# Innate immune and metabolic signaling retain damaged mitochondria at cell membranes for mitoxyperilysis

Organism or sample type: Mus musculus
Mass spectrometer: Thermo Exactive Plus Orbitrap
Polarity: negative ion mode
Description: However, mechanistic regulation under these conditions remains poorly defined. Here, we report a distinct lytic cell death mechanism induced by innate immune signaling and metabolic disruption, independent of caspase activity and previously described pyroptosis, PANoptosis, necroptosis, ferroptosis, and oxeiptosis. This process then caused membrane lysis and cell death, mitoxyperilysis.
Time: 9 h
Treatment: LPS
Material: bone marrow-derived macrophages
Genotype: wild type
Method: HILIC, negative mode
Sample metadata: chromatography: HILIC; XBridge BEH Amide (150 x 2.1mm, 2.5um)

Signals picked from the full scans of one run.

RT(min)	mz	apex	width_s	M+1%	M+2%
12.70	88.0403	2.4e5	19	-	-
12.70	71.0135	1.6e5	27	-	-
12.70	219.1008	1.5e5	22	-	-
12.70	279.1017	1.0e5	24	-	-
12.70	682.6507	7.5e4	24	-	-
12.70	71.0496	6.9e4	10	-	-
12.70	305.0545	6.7e4	22	-	-
12.70	165.0768	4.1e4	22	-	-
12.74	164.8379	3.3e5	40	-	-
12.74	401.1346	3.2e5	12	-	-
12.74	595.2890	3.1e5	12	40	-
12.74	194.0459	1.6e5	14	-	-
12.74	201.0535	1.6e5	34	-	-
12.74	403.1315	9.8e4	12	-	-
12.74	611.3219	8.9e4	14	-	-
12.74	332.0766	8.2e4	29	-	-
12.74	154.0623	4.7e4	26	-	-
12.74	389.1619	4.6e4	10	-	-
12.74	199.0975	4.2e4	17	-	-
12.74	89.0121	4.1e4	39	-	-
12.78	114.0309	1.1e6	22	-	-
12.78	193.0133	9.5e5	22	4	28
12.78	97.0043	8.2e5	19	-	-
12.78	585.3414	6.3e5	10	28	-
12.78	158.0337	2.3e5	22	-	-
12.78	140.0101	1.5e5	22	-	-
12.78	425.1385	8.4e4	12	-	-
12.78	198.0189	5.6e4	19	-	-
12.78	275.1034	4.1e4	12	-	-
12.82	585.3049	2.7e5	12	40	-
12.82	89.0150	1.3e5	17	-	-
12.82	296.0998	1.1e5	24	-	-
12.82	465.1813	7.6e4	10	-	-
12.86	583.3258	8.4e5	10	27	-
12.86	316.1666	4.7e5	12	19	-
12.86	295.0626	4.4e5	22	10	-
12.86	569.2737	2.6e5	10	24	-
12.86	351.1021	9.9e4	17	-	-
12.86	89.0356	5.9e4	39	-	-
12.90	89.0332	1.9e5	22	-	-
